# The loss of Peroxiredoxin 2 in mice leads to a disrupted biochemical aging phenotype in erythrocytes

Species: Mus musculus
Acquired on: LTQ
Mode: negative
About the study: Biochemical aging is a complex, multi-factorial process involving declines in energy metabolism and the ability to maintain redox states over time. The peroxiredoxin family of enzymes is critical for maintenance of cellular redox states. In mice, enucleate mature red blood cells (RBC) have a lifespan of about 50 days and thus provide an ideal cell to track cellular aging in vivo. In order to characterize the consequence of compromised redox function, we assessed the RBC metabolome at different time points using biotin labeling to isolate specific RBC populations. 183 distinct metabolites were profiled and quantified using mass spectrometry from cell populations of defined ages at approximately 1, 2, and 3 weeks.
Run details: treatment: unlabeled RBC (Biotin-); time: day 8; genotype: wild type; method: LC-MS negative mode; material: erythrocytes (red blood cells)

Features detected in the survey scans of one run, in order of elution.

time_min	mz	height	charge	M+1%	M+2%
5.31	357.3	9.3e3	-	-	-
5.31	191.3	7.9e3	-	-	-
5.31	522.4	7.6e3	-	-	-
5.31	394.0	5.9e3	-	-	-
5.32	429.4	1.3e4	-	-	-
5.32	109.1	1.3e4	-	-	-
5.32	391.2	8.4e3	-	-	-
5.32	488.5	6.4e3	-	-	-
5.32	542.2	5.8e3	-	-	-
5.32	720.6	5.7e3	-	-	-
5.32	620.9	5.1e3	-	-	-
5.32	618.7	4.5e3	-	-	-
5.32	724.5	4.0e3	-	-	-
5.32	537.6	3.6e3	-	-	-
5.33	489.4	1.3e4	-	-	-
5.33	513.4	1.0e4	-	-	-
5.33	219.2	9.8e3	-	-	-
5.33	266.3	7.7e3	-	-	-
5.33	390.2	6.0e3	-	-	-
5.33	118.2	5.7e3	-	-	-
5.33	525.5	3.7e3	-	-	-
5.33	420.5	1.2e4	-	-	-
5.33	795.1	1.1e4	-	-	-
5.33	240.2	1.1e4	-	-	-
5.33	367.5	1.0e4	-	-	-
5.33	500.8	7.1e3	-	-	-
5.33	516.4	5.3e3	-	-	-
5.33	160.2	4.8e3	-	-	-
5.33	655.3	3.8e3	-	-	-
5.33	804.1	2.3e3	-	-	-
5.34	495.7	1.6e4	-	-	-
5.34	366.4	1.6e4	-	-	-
5.34	480.5	1.5e4	-	-	-
5.34	820.3	1.5e4	-	-	-
5.34	518.7	1.5e4	-	-	-
5.34	309.2	1.4e4	-	-	-
5.34	713.7	1.3e4	-	-	-
5.34	485.2	1.3e4	-	-	-
5.34	178.3	1.1e4	-	-	-
5.34	477.3	1.1e4	-	-	-
